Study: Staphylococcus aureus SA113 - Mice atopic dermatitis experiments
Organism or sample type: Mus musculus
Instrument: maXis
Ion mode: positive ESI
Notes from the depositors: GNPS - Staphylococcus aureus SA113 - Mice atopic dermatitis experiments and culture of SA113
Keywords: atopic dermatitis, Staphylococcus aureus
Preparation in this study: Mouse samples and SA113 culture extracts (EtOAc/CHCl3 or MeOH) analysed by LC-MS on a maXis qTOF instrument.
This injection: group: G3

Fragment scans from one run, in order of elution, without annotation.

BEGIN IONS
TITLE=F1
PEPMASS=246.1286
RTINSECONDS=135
86.098 51
132.030 100
165.011 19
167.101 19
169.123 19
185.071 19
193.124 15
195.076 19
199.186 19
200.127 38
209.074 19
217.132 17
219.051 16
224.964 18
END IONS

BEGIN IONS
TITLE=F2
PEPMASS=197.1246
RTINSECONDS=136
98.067 3
100.081 11
108.067 3
154.072 13
167.021 9
169.119 8
169.140 11
179.102 10
181.087 11
197.128 100
END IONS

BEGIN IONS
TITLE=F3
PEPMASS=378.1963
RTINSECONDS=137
116.071 73
136.075 41
193.060 8
197.057 11
212.998 10
215.138 9
235.096 8
235.141 24
236.148 15
237.163 10
263.142 100
264.142 27
355.167 8
378.194 16
END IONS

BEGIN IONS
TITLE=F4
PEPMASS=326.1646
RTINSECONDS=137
116.053 17
116.068 72
185.164 29
201.045 15
211.146 21
213.158 80
244.139 15
262.158 16
280.166 100
281.155 21
302.062 14
307.082 17
309.074 13
324.142 19
END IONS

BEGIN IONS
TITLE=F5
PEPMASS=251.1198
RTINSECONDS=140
169.076 56
169.121 47
177.114 42
179.108 35
204.261 16
215.119 100
END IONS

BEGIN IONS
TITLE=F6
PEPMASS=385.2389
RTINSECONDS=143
183.146 10
195.076 6
197.128 15
211.144 6
217.128 7
218.138 6
226.147 6
244.165 26
245.170 11
259.071 8
286.173 26
310.206 6
383.179 6
385.242 100
END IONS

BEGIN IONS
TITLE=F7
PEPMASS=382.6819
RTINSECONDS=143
167.080 24
168.082 19
169.132 23
183.150 28
195.072 35
197.123 41
213.091 20
217.134 41
231.086 18
244.165 100
251.123 18
259.072 78
277.090 34
286.176 34
END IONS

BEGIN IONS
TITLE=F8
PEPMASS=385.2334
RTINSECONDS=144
169.132 28
181.094 23
183.149 50
184.156 24
197.102 24
197.128 28
211.141 24
212.148 22
233.014 29
244.165 54
252.107 30
260.082 37
286.181 100
367.193 22
END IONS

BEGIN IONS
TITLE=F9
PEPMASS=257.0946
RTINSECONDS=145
101.065 64
131.109 77
151.110 83
167.140 62
178.159 45
186.057 73
187.073 71
202.108 67
203.094 85
217.088 79
221.187 53
223.097 68
238.110 100
END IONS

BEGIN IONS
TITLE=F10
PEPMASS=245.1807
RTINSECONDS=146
86.098 79
87.099 16
95.056 10
132.107 22
135.068 8
153.092 15
167.105 12
193.123 9
197.120 9
209.108 23
209.145 11
211.133 36
229.145 11
245.183 100
END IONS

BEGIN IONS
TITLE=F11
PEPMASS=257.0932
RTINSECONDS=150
95.087 42
137.059 63
151.074 40
165.088 100
167.101 31
183.067 30
187.095 31
210.120 32
223.135 26
237.209 29
239.135 59
241.113 27
244.047 32
255.030 31
END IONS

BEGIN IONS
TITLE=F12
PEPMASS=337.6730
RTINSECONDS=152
130.050 4
143.117 52
144.121 4
171.113 38
227.101 10
233.126 7
244.127 100
245.132 14
261.123 10
END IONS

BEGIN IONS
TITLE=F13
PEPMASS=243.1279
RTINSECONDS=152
109.030 10
111.044 9
123.081 10
132.102 97
139.083 16
149.101 11
181.047 16
197.128 100
198.136 10
199.185 11
207.055 14
207.113 10
209.117 10
225.129 23
END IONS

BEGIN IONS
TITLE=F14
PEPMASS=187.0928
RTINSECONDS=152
95.086 12
123.077 30
135.081 19
141.087 22
145.089 18
152.084 11
169.086 49
170.086 15
187.095 100
END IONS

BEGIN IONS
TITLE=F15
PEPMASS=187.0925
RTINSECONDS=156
92.047 7
95.085 11
101.021 8
122.103 7
123.080 77
141.090 37
151.071 19
152.076 7
159.098 7
169.045 8
169.087 32
169.116 7
170.092 13
187.095 100
END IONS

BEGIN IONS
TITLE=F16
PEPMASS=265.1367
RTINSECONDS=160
101.056 58
113.023 59
120.060 59
123.086 100
158.066 77
159.080 72
162.142 66
163.075 65
191.073 69
195.109 67
211.113 59
213.124 58
220.130 66
249.157 71
END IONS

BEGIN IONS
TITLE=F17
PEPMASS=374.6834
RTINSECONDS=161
167.081 33
168.083 9
185.091 23
195.078 12
215.083 25
217.135 22
226.154 8
233.097 35
234.102 8
243.082 14
244.166 100
245.129 12
245.169 11
261.094 8
END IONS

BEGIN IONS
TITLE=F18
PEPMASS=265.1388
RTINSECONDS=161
91.052 4
111.040 10
128.064 4
147.080 4
154.078 5
159.076 5
193.087 6
199.110 5
207.013 5
207.102 4
231.135 6
247.133 7
249.144 4
265.141 100
END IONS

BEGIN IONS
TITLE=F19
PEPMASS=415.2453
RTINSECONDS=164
89.061 15
115.038 5
133.055 6
133.084 31
142.049 3
169.018 4
177.110 32
178.113 6
195.124 3
225.109 4
239.152 7
265.161 6
371.226 5
415.251 100
END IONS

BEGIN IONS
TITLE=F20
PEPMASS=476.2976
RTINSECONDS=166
133.090 23
165.077 9
177.110 25
178.123 9
233.104 11
234.105 10
244.165 17
263.065 10
271.095 9
302.199 9
459.233 15
459.278 100
460.290 29
461.291 9
END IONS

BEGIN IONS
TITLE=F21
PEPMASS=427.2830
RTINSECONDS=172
185.163 5
215.137 100
216.141 14
427.289 12
END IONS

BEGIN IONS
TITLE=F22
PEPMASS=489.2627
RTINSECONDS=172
136.077 5
183.148 9
184.155 4
187.028 4
211.141 29
213.122 6
233.129 18
257.131 10
261.121 12
263.139 14
279.136 9
374.205 10
376.185 11
489.267 100
END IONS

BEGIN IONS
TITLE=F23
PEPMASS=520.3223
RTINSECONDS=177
89.058 7
113.061 4
133.085 31
177.111 26
219.105 10
221.138 9
267.158 10
283.175 6
309.191 12
323.145 5
459.288 5
503.307 100
504.305 16
END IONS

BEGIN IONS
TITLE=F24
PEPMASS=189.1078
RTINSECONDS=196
97.102 6
99.078 5
107.084 3
125.095 12
126.099 4
141.090 1
143.108 4
153.088 2
171.101 30
172.103 7
189.111 100
END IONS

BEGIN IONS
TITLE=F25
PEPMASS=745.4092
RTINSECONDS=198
116.069 1
177.059 1
243.129 1
244.126 1
265.112 1
393.196 1
453.246 1
725.412 1
741.378 1
741.462 1
742.386 2
742.463 1
743.411 1
745.417 100
END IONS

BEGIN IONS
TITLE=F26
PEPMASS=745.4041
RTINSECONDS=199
187.107 4
213.112 3
253.139 2
309.106 4
318.181 3
343.166 3
398.209 3
448.192 3
501.199 3
659.333 3
741.381 3
742.414 3
743.372 4
745.414 100
END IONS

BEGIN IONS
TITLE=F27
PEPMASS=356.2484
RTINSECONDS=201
116.075 6
132.102 8
160.128 5
169.138 5
183.146 6
197.130 32
198.171 7
229.003 6
257.184 85
258.189 21
274.068 6
295.192 6
354.194 8
356.253 100
END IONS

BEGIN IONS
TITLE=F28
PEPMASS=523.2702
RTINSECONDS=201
89.060 30
133.087 100
177.112 50
239.140 23
243.116 33
261.131 32
283.171 23
287.148 24
349.181 21
393.201 25
512.283 30
512.784 24
520.266 34
523.276 57
END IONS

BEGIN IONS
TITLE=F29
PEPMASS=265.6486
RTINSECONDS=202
86.090 35
91.061 40
112.043 35
115.081 25
120.079 49
127.086 100
132.096 56
135.040 27
149.092 38
155.077 70
197.115 45
205.076 28
217.131 52
249.141 39
END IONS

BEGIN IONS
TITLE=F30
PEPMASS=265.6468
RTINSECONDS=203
86.093 100
87.092 31
115.074 41
120.081 71
127.093 58
137.095 38
155.074 54
156.068 34
177.055 32
183.152 33
205.096 41
217.115 51
245.119 33
247.126 31
END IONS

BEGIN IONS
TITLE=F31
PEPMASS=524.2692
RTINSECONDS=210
137.060 19
171.152 50
173.079 18
181.051 52
185.081 22
199.146 100
200.149 21
245.115 48
261.136 20
291.145 22
419.191 18
480.247 24
507.243 45
508.248 32
END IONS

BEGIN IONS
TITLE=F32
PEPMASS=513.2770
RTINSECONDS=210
171.149 19
199.144 20
217.135 6
245.112 100
246.114 14
342.178 5
414.215 6
455.264 7
END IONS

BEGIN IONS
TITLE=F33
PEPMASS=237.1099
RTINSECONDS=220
97.098 5
103.077 7
113.992 8
177.126 6
179.109 8
185.077 10
190.098 4
191.046 6
193.098 6
195.098 6
201.144 10
218.190 8
237.106 100
END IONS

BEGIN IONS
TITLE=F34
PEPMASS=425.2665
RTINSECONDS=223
103.055 33
103.074 100
129.095 60
133.086 58
141.095 32
147.102 59
155.104 33
167.072 30
173.117 33
235.157 30
328.108 34
415.259 30
423.231 48
423.263 39
END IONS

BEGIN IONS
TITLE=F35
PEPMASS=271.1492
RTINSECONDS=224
111.085 8
147.071 9
151.110 16
161.094 8
165.069 8
172.105 7
193.162 10
205.106 8
211.161 18
212.175 8
217.118 8
230.997 8
253.140 16
271.152 100
END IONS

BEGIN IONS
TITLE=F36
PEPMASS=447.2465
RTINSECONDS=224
136.079 32
183.099 31
209.152 27
229.150 99
235.146 100
245.126 49
263.139 56
264.144 40
342.180 43
383.230 52
399.181 32
399.202 30
405.215 37
411.217 33
END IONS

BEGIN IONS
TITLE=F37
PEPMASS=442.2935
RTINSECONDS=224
97.097 13
103.082 53
174.111 16
195.107 14
218.135 14
235.141 14
247.166 16
263.133 18
265.139 16
267.154 17
299.207 13
383.230 20
425.281 14
442.297 100
END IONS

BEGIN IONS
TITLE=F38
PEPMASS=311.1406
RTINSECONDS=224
107.088 25
155.183 23
167.111 23
175.154 23
191.105 21
191.149 38
247.135 36
292.122 22
292.152 22
293.140 23
293.208 22
295.203 23
309.130 21
309.166 100
END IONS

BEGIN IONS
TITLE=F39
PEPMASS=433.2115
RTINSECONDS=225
107.050 17
173.059 9
173.095 6
187.113 6
188.114 6
189.132 6
203.074 6
305.148 5
307.169 100
308.172 18
349.183 28
361.181 23
362.185 5
379.190 13
END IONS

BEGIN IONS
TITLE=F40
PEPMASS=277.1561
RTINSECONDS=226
157.121 7
167.107 33
169.124 7
175.098 12
185.118 48
187.132 10
203.127 72
204.128 13
213.114 33
214.115 7
231.124 23
231.161 30
259.157 100
260.154 18
END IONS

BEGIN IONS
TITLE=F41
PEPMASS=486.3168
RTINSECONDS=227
103.077 100
129.091 54
173.098 39
191.139 39
263.195 38
272.181 41
277.086 40
277.217 38
297.168 38
305.086 43
435.294 43
440.194 51
450.222 41
469.227 43
END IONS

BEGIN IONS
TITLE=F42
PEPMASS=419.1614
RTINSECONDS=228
167.070 32
173.059 35
190.059 16
205.085 100
217.086 42
235.096 46
247.095 17
265.106 75
266.108 11
315.085 13
330.112 16
331.113 12
383.148 23
401.161 41
END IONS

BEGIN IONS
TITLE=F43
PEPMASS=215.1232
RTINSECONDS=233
95.085 19
99.042 14
105.065 20
123.087 43
124.129 10
140.160 10
142.089 10
151.079 64
153.100 10
169.124 21
179.108 10
187.097 20
197.121 100
198.127 15
END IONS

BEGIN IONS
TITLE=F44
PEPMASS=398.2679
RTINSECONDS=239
103.077 18
131.100 6
147.078 8
147.104 17
167.067 7
195.099 9
213.113 7
232.138 7
297.186 7
341.224 7
361.233 6
363.218 8
383.238 6
398.274 100
END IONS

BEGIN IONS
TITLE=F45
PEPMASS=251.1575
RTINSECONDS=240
93.071 37
143.002 38
151.114 100
153.089 66
159.110 49
166.087 54
169.120 82
175.111 48
189.087 78
189.125 35
207.106 43
215.168 48
224.165 35
233.132 88
END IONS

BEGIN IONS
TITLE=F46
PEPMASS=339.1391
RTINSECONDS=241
103.047 6
109.074 6
161.104 7
167.068 100
177.093 6
195.096 6
223.133 30
249.179 7
277.180 7
305.178 7
322.164 7
337.099 17
337.141 11
337.200 77
END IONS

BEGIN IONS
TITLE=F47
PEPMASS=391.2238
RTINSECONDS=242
95.048 10
125.099 12
203.126 17
213.116 13
217.142 36
231.121 51
245.137 29
262.116 18
279.161 10
316.214 11
355.216 20
356.215 14
373.219 100
374.221 15
END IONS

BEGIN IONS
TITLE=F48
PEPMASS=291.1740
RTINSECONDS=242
125.097 22
145.099 4
154.093 6
169.082 5
171.099 10
189.106 13
190.127 5
191.065 5
197.079 4
199.137 10
217.142 30
227.134 16
273.167 100
274.165 18
END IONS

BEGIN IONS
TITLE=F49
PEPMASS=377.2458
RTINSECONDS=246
103.076 11
163.113 12
217.142 100
218.118 13
245.151 13
285.087 11
286.213 11
295.150 11
347.117 15
359.125 12
359.154 14
359.241 95
361.157 13
361.260 17
END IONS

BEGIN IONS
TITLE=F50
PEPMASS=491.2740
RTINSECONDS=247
133.096 3
189.119 4
215.143 4
227.119 4
229.112 4
229.145 4
245.137 7
269.181 4
349.265 3
433.221 4
471.257 4
474.253 6
475.264 5
491.280 100
END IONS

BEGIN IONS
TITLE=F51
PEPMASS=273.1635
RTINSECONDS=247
97.098 44
107.087 20
111.046 15
125.095 51
133.085 13
153.091 39
171.103 49
171.135 20
172.147 12
189.109 31
190.111 12
199.135 39
217.142 100
218.149 32
END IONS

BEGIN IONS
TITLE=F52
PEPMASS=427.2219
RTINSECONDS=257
95.054 28
133.092 29
179.100 36
202.083 29
209.090 32
211.093 54
233.129 28
253.085 32
338.219 29
347.214 31
349.214 37
365.224 30
425.183 44
425.254 100
END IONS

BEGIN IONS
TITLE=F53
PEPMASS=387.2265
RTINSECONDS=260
97.105 100
109.060 36
125.096 36
143.103 36
176.092 42
181.065 42
227.067 38
287.129 49
327.162 38
341.103 38
343.182 50
385.194 50
385.218 49
385.272 36
END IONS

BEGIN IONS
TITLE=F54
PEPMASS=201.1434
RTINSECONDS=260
82.888 5
120.058 11
127.113 9
145.124 8
156.897 3
163.138 10
165.084 7
183.101 7
201.147 100
END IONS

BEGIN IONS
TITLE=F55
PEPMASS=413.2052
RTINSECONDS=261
75.038 19
95.083 21
149.059 20
149.097 20
201.154 24
205.127 20
279.160 21
295.154 20
343.224 21
393.251 20
397.226 26
411.212 21
411.290 23
413.207 100
END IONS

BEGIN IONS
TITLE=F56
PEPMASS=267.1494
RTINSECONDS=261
97.099 67
121.099 57
170.052 55
172.025 58
173.139 53
175.087 63
179.037 76
183.108 58
203.140 68
206.165 53
214.128 72
231.132 53
249.150 100
265.142 71
END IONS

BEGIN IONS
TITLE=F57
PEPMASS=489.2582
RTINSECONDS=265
97.063 18
182.111 10
193.124 13
227.122 47
245.137 100
246.139 16
283.150 15
301.165 25
302.176 12
319.064 10
335.181 12
471.261 46
473.230 14
487.273 12
END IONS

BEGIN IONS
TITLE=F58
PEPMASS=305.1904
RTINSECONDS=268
101.058 17
121.061 17
135.123 16
139.078 16
167.107 20
175.076 15
177.164 19
223.135 23
231.157 100
241.144 74
259.149 18
269.144 23
287.181 54
288.183 35
END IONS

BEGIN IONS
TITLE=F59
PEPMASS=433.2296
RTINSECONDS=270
97.103 11
125.095 6
171.101 13
189.114 20
227.128 100
228.133 11
245.137 75
246.140 9
397.223 27
398.220 9
415.232 94
416.238 28
417.241 7
433.229 12
END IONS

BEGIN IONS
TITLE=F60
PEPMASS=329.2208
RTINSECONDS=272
139.083 22
143.075 23
157.121 32
167.108 33
173.116 38
189.114 26
211.134 23
267.164 24
273.186 23
275.200 32
291.199 27
293.212 71
294.216 38
311.222 100
END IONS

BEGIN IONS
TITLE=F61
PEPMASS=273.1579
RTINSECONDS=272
97.098 8
111.047 14
147.120 6
153.130 9
163.111 19
173.096 13
181.125 17
191.108 26
209.120 41
209.157 6
227.130 100
237.195 8
255.163 62
256.163 7
END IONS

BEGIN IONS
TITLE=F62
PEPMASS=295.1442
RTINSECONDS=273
107.049 100
121.104 13
125.055 12
128.084 15
133.063 45
167.087 14
175.116 22
185.090 12
212.136 17
233.111 13
239.104 13
275.199 17
277.176 23
277.219 14
END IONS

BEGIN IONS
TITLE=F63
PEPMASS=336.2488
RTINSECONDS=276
125.057 4
149.094 5
163.093 7
181.085 14
199.141 5
232.097 4
259.125 5
262.219 8
277.104 4
283.082 4
291.209 12
300.208 4
334.229 6
336.252 100
END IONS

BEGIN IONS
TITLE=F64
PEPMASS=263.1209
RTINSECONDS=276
121.107 69
166.088 65
169.060 68
181.118 45
185.119 91
187.071 76
198.122 55
212.983 72
215.124 76
237.184 48
239.082 73
245.067 61
259.084 100
261.228 68
END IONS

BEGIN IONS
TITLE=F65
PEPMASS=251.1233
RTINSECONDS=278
113.056 6
133.066 6
157.102 7
191.057 4
193.087 6
205.150 9
207.178 8
209.188 5
233.111 6
233.151 12
235.205 6
245.078 5
247.089 9
251.124 100
END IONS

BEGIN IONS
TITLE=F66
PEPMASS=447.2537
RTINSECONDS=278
167.156 18
187.101 19
203.126 19
227.096 25
227.126 100
239.121 18
241.137 22
245.136 45
254.146 27
258.139 17
259.145 40
411.230 30
428.230 32
429.254 45
END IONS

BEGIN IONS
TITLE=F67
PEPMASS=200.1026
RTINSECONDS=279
97.103 4
125.094 11
133.069 2
136.078 4
153.089 5
155.099 5
159.012 4
165.123 3
181.064 4
181.119 2
182.124 3
200.102 100
END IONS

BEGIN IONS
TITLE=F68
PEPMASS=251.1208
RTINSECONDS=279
121.103 66
169.129 78
175.156 97
193.119 69
207.144 85
209.113 100
215.120 72
219.073 43
233.147 63
235.116 100
END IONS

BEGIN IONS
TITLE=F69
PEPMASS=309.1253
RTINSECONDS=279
100.086 8
127.114 8
133.102 10
167.109 7
177.123 9
179.105 9
250.233 9
255.107 11
275.202 26
289.189 12
291.210 15
293.209 8
307.189 21
309.130 100
END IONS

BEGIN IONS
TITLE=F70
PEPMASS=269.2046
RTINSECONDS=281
75.060 15
127.035 11
139.044 10
153.085 12
183.134 12
183.210 11
209.116 17
209.150 15
213.126 11
225.156 13
251.154 18
251.202 100
252.202 22
267.156 22
END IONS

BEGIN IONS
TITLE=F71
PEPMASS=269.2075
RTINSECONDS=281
95.079 17
107.051 26
109.102 18
119.086 16
121.103 16
158.105 15
199.050 18
209.156 14
215.191 27
225.115 14
233.130 17
233.191 15
239.062 19
251.204 100
END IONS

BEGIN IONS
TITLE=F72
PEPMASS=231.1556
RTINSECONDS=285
87.083 26
95.084 22
115.077 35
121.090 53
123.079 25
139.109 100
149.097 23
167.109 24
184.093 22
185.158 20
197.154 20
203.123 50
213.149 28
214.156 37
END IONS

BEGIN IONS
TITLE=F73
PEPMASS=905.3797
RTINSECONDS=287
155.069 67
158.097 89
179.071 78
291.190 68
336.098 70
364.121 100
370.236 71
399.265 70
433.244 99
473.179 82
483.212 72
510.267 70
537.351 86
543.227 76
END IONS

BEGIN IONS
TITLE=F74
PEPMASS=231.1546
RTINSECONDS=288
81.067 12
99.067 9
101.021 10
109.062 8
131.084 8
139.111 17
157.114 7
171.139 17
185.160 14
195.113 9
213.105 9
215.126 7
231.158 100
END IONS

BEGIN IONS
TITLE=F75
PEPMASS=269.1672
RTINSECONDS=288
95.090 8
97.062 8
97.099 12
115.082 7
127.076 9
155.106 9
167.111 7
177.120 9
199.142 8
213.110 8
223.129 100
233.188 8
251.180 8
267.158 8
END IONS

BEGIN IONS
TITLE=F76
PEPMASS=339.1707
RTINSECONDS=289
143.074 8
175.072 6
204.141 6
219.091 7
223.140 5
277.214 6
291.116 5
293.137 8
294.161 6
317.087 5
320.153 6
320.193 6
337.193 26
339.175 100
END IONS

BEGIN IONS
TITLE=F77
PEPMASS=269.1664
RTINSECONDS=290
87.079 14
101.019 12
113.103 14
115.067 10
149.058 9
193.114 9
203.147 8
205.122 12
205.189 9
223.133 34
224.135 30
241.101 9
251.198 25
269.169 100
END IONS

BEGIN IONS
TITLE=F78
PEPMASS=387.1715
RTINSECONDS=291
105.070 100
106.075 10
121.072 7
139.078 9
147.072 10
155.111 7
163.106 6
171.104 7
186.061 9
193.158 8
213.119 11
267.129 7
309.172 7
342.075 7
END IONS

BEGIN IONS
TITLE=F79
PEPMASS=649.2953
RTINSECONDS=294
111.043 7
155.070 100
156.064 7
173.079 51
174.082 8
217.107 83
261.135 8
262.128 8
345.164 12
389.180 27
433.213 24
605.288 20
647.345 7
647.402 16
END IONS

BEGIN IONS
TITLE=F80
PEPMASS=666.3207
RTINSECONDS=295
155.070 29
173.084 23
174.080 7
217.105 35
218.107 10
261.137 7
433.205 12
475.258 7
605.276 13
606.294 9
649.208 6
649.301 73
650.305 16
666.329 100
END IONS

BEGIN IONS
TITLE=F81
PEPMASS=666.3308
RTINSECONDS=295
155.066 22
171.096 9
173.078 25
217.105 14
218.111 13
245.135 9
261.124 12
433.198 11
476.247 10
543.242 9
649.301 100
650.292 36
664.403 10
666.327 96
END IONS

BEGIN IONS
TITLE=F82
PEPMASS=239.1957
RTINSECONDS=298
119.085 58
121.106 61
147.114 76
177.159 43
181.082 48
185.087 51
193.118 58
194.122 47
211.192 86
211.209 100
221.188 47
223.201 40
237.147 40
239.198 36
END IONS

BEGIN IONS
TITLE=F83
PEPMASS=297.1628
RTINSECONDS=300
111.113 14
117.066 17
127.073 18
173.117 23
179.098 13
181.120 19
204.174 12
216.161 13
222.117 12
261.223 12
278.218 13
279.213 18
295.127 12
297.164 100
END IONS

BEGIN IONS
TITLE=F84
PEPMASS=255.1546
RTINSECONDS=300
163.112 10
164.113 6
181.123 5
209.114 8
227.128 100
228.131 15
END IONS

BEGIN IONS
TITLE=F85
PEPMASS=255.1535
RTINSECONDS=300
95.088 7
123.117 4
135.117 6
146.102 4
163.111 28
181.127 6
209.119 10
225.126 4
227.129 100
228.135 10
END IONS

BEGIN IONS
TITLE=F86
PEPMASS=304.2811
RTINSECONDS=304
90.054 48
95.047 79
95.083 66
163.109 66
181.084 42
197.151 53
249.185 46
250.244 61
251.224 52
257.264 87
267.201 47
269.268 100
286.267 99
287.204 58
END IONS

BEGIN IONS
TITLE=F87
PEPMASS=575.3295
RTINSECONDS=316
171.100 36
181.122 22
189.111 27
227.126 100
228.137 21
245.129 46
269.174 26
369.225 84
370.232 23
387.236 82
388.242 25
415.234 49
539.320 40
557.328 47
END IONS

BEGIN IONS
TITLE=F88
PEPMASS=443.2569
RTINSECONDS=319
97.099 61
149.134 58
155.090 61
155.101 59
180.156 67
189.117 72
191.098 84
217.141 100
221.107 61
227.123 100
241.163 65
285.169 68
321.164 63
381.265 79
END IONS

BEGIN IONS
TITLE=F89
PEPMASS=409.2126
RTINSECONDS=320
177.082 43
221.093 47
223.138 38
230.085 50
237.070 41
251.127 43
261.185 36
263.144 37
267.180 50
282.193 40
320.156 41
373.304 33
407.229 100
407.276 47
END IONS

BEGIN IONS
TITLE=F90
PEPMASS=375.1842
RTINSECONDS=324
143.071 9
195.081 16
211.082 34
212.081 18
228.110 9
239.125 8
287.105 17
319.125 12
343.170 71
344.174 34
355.296 9
358.196 100
359.202 23
373.311 11
END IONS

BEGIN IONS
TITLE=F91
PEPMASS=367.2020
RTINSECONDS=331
99.044 41
107.083 56
137.061 47
195.102 49
228.128 41
231.174 50
249.171 53
320.230 44
321.187 42
323.178 48
349.241 68
365.075 42
365.125 39
365.230 100
END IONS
